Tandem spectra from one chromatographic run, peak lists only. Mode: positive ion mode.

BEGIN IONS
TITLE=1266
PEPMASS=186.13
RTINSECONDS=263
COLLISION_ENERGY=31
95.14 6
99.17 4
110.14 100
111.07 8
125.21 5
126.18 10
131.12 4
139.08 9
140.12 9
140.99 7
143.05 6
149.19 8
151.15 5
153.15 12
153.95 15
156.98 20
158.20 7
159.16 9
167.07 71
168.09 32
169.02 40
170.06 8
END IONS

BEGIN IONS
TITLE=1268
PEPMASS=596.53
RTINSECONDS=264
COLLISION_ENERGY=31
221.15 15
229.65 10
243.25 7
251.63 14
265.09 8
270.92 7
273.55 14
291.16 10
295.39 11
300.33 10
305.86 11
317.57 6
320.38 10
335.11 11
349.84 11
364.55 9
379.15 6
555.67 8
561.61 13
570.18 6
576.13 15
585.00 100
END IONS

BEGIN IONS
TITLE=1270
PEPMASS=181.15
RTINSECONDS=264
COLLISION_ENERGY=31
132.31 5
133.15 61
134.16 100
135.11 22
149.05 16
161.99 5
163.08 6
END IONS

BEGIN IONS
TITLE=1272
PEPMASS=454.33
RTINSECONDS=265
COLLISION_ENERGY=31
319.29 19
320.38 5
346.36 4
352.24 11
363.28 31
364.31 49
365.30 10
366.40 5
392.25 5
408.23 100
409.31 26
410.36 92
411.32 17
444.59 7
END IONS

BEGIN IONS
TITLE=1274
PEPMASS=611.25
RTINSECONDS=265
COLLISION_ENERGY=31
199.12 14
221.17 25
229.70 16
251.61 20
264.97 12
270.84 12
273.65 18
285.54 12
291.13 14
295.48 21
305.74 15
314.79 9
317.56 12
320.51 24
335.15 19
349.80 19
355.04 18
364.44 16
540.64 9
575.98 18
590.74 27
599.71 100
END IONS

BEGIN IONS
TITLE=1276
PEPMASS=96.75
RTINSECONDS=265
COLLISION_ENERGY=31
55.14 57
69.02 100
79.05 43
END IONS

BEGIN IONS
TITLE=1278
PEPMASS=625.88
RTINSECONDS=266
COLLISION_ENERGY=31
221.10 19
229.56 18
243.04 19
251.68 25
265.16 12
270.85 14
273.76 20
285.48 15
291.04 14
295.66 27
305.96 23
317.60 12
320.42 16
335.21 18
349.76 14
364.39 13
584.78 21
590.69 24
599.58 14
605.49 32
607.93 12
614.38 100
END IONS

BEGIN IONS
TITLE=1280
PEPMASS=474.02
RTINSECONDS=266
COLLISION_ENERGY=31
221.09 21
229.70 12
251.58 17
265.21 13
270.92 22
285.43 27
300.11 22
314.83 27
317.66 23
328.61 14
329.32 15
339.46 13
350.68 17
361.63 22
372.58 18
383.63 13
394.46 15
443.37 18
454.30 16
455.36 44
461.06 100
465.18 17
END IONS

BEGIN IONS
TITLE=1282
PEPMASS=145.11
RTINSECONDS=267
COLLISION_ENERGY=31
85.12 100
86.10 7
103.08 6
127.06 46
END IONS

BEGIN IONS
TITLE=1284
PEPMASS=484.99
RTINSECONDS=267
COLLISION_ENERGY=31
221.19 33
251.59 18
256.16 17
265.16 19
270.80 28
273.48 18
285.59 23
295.61 20
300.22 28
314.95 24
317.72 33
328.75 22
329.50 19
335.13 20
339.66 32
344.04 21
350.67 26
361.68 25
372.63 18
383.66 18
405.71 19
472.09 100
END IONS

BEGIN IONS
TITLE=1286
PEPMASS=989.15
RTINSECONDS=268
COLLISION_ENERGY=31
523.39 4
817.31 20
818.37 5
904.86 21
919.57 4
951.75 5
956.09 30
957.37 5
958.00 19
963.68 100
END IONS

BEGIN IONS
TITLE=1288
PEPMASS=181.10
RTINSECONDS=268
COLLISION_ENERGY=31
133.11 58
134.10 100
135.12 21
149.07 18
163.05 6
END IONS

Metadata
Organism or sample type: Rattus norvegicus
MS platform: Thermo Q Exactive Orbitrap
Sample: method: positive mode, reversed phase C18-PFP; material: brain tissue; chromatography: Reversed phase; ACE Excel 2 C18-PFP (100 x 2.1mm, 2um)
Dataset: Cocaine administration and withdrawal
Accession: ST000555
